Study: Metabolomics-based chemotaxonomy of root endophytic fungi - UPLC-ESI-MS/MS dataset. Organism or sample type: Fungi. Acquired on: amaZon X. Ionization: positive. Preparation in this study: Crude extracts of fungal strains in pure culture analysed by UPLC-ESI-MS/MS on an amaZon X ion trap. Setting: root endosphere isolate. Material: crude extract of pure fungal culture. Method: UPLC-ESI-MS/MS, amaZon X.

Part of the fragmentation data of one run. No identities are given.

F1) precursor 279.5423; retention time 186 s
strong (>30%): 180.033
medium (5-30%): 150.100 207.019 218.970 219.980 230.054 233.163 245.209 253.279 260.073 261.084 262.130
weak (<5%): 124.116 153.061 177.026 188.022 224.022 263.161

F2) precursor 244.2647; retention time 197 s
strong (>30%): 226.123
medium (5-30%): 154.020 163.074 180.101 208.114 209.073 227.101
weak (<5%): 145.105 191.055

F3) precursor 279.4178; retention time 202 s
strong (>30%): 180.042
medium (5-30%): 120.069 136.025 137.106 152.997 165.042 201.018 205.910 219.016 234.965 250.085 252.101 262.054
weak (<5%): 187.084 220.016 236.797 239.080 263.026

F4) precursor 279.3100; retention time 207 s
strong (>30%): 180.066
medium (5-30%): 125.115 148.148 168.115 182.019 219.024 220.066 225.033 234.014 234.903 237.144 250.104 252.017 257.928 260.000 261.997 263.253
weak (<5%): 120.053 204.968 214.178 218.022 235.928

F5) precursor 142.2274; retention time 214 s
strong (>30%): 124.225
medium (5-30%): 122.990

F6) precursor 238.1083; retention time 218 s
strong (>30%): 206.062
medium (5-30%): 118.030 191.068 192.046 192.965 197.104 201.107 208.929 214.243 217.962 219.134 220.799 221.137
weak (<5%): 210.147 214.059 216.960

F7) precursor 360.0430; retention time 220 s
strong (>30%): 341.281 342.133
medium (5-30%): 324.108 340.071 343.116

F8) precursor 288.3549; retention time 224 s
strong (>30%): 118.066 270.134
medium (5-30%): 252.085 271.147

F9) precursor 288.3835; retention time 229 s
strong (>30%): 118.094 227.110 270.143
medium (5-30%): 105.084 201.117 209.009 228.034 229.126 269.090 271.134
weak (<5%): 214.929 241.115 261.185

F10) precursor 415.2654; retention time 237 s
strong (>30%): 133.130 177.049 221.078 250.992 327.152 339.018 350.351 356.106 371.154 372.102 376.035 391.713 396.122 397.250 398.180 399.302
medium (5-30%): 252.013 370.156 385.733 396.269 397.092 399.062

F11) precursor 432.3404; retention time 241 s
strong (>30%): 216.102 414.140 415.161
medium (5-30%): 184.093 236.005 272.025 299.974 332.030 334.179 335.053 368.952 371.045 413.202 416.210
weak (<5%): 185.115 373.121 385.124 385.822 392.258 397.165 399.029 402.789

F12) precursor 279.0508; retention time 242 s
strong (>30%): 180.007 205.042 219.031 220.060 245.054 259.066 260.117 261.086 263.990
medium (5-30%): 133.031 149.105 165.083 175.147 188.950 196.116 201.058 221.100 236.865 243.118 249.076 261.284 262.040

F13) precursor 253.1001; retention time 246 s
strong (>30%): 233.048 235.076 236.046
medium (5-30%): 134.993 148.931 153.182 162.209 167.084 190.993 193.091 206.068 207.026 209.124 215.138 217.055 217.215 219.260 230.919 234.070 234.762 238.968 243.150

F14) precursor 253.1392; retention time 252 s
strong (>30%): 206.919 235.066 236.029
medium (5-30%): 123.021 145.057 149.116 165.084 167.079 175.069 190.931 196.147 205.081 208.848 209.068 217.147 219.115 223.842 224.169 233.022 233.156 233.909 237.135

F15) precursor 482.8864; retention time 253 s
strong (>30%): 253.123 254.018 335.058
medium (5-30%): 251.105 252.077 255.991 313.151 336.057 337.046 397.087 399.127 401.087 418.000 419.101 421.136 464.171 466.041 481.142
weak (<5%): 254.969 334.094 465.161

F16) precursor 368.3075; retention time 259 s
strong (>30%): 142.084 304.154 306.134 322.120 350.184 351.159
medium (5-30%): 124.066 143.079 194.041 258.151 276.148 286.184 288.140 307.117 308.141 322.255 323.072 323.292 332.193 333.166 348.141 352.134

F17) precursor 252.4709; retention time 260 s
strong (>30%): 235.016
medium (5-30%): 115.078 117.131 135.064 139.131 161.076 175.036 187.032 206.039 209.087 224.017 233.174 234.047 236.050
weak (<5%): 206.771 215.177 217.087 223.022

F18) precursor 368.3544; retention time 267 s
strong (>30%): 350.163
medium (5-30%): 322.120 351.161 352.170
weak (<5%): 323.100

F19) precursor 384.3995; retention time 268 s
strong (>30%): 366.143
medium (5-30%): 158.112 251.112 322.137 338.078 348.128 367.175 368.192
weak (<5%): 323.132

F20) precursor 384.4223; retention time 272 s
strong (>30%): 365.185 366.123 367.155
medium (5-30%): 157.088 158.073 251.108 320.231 322.166 323.168 337.218 338.160 339.017 341.044 347.166 348.146 351.164 368.191
weak (<5%): 228.022 232.000 304.099 309.217 330.121

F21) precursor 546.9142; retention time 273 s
strong (>30%): 358.274 375.110 406.884 449.838 483.004 484.098 485.110 500.085 502.099 518.291 527.025 527.465 528.024 528.273 528.862 530.162 538.334
medium (5-30%): 262.080 300.011 502.996 524.118 536.428

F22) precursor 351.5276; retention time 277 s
strong (>30%): 333.163
medium (5-30%): 322.080 334.142 335.121
weak (<5%): 332.168

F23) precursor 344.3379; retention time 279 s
strong (>30%): 286.145
medium (5-30%): 153.119 174.113 250.138 268.132 287.200 308.114 326.196 327.072
weak (<5%): 197.183 297.949

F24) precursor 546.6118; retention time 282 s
strong (>30%): 300.014 474.077 502.139 527.098 528.095 529.140
medium (5-30%): 256.093 301.035 376.078 457.193 459.164 475.133 482.140 484.055 485.038 503.031 503.308 510.112 511.113 514.173 527.748 531.122

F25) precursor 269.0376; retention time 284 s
strong (>30%): 249.071 250.090
medium (5-30%): 105.145 108.998 123.113 125.087 126.041 136.036 145.077 166.043 189.078 191.028 205.073 209.225 226.180 231.036 239.179 251.078 255.303
weak (<5%): 154.040 167.029 222.050

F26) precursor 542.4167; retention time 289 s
strong (>30%): 235.984 282.030 315.988 436.142 437.089 454.089 455.117 468.152 470.097 480.092 496.098 524.077 525.086
medium (5-30%): 297.993 299.072 299.994 406.142 462.079 469.103 481.191 497.138 514.091

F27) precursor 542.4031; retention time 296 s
strong (>30%): 299.044 316.048 454.115 468.105 480.089 496.031 514.069 523.054 524.075 525.119 526.109
medium (5-30%): 236.063 253.997 298.021 317.056 453.114 455.112 470.094 478.038 481.067 497.020 498.169

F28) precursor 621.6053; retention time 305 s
strong (>30%): 558.059 558.828 559.995 563.096 574.057 577.017 585.165 601.969 602.929 603.167 603.911 604.397
medium (5-30%): 322.146 396.007 448.140 462.130 527.064 545.929 557.005 584.727 588.523 605.140

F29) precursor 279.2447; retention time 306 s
strong (>30%): 207.071 233.126 260.147 261.129
medium (5-30%): 109.132 123.040 149.019 151.063 165.162 167.154 177.144 180.067 189.029 190.988 205.105 209.174 219.054 220.071 243.121 244.932 251.111 263.158

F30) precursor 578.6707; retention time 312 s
strong (>30%): 350.011 515.125 517.098
medium (5-30%): 285.057 347.993 497.124 514.092 516.144 516.827
weak (<5%): 287.062
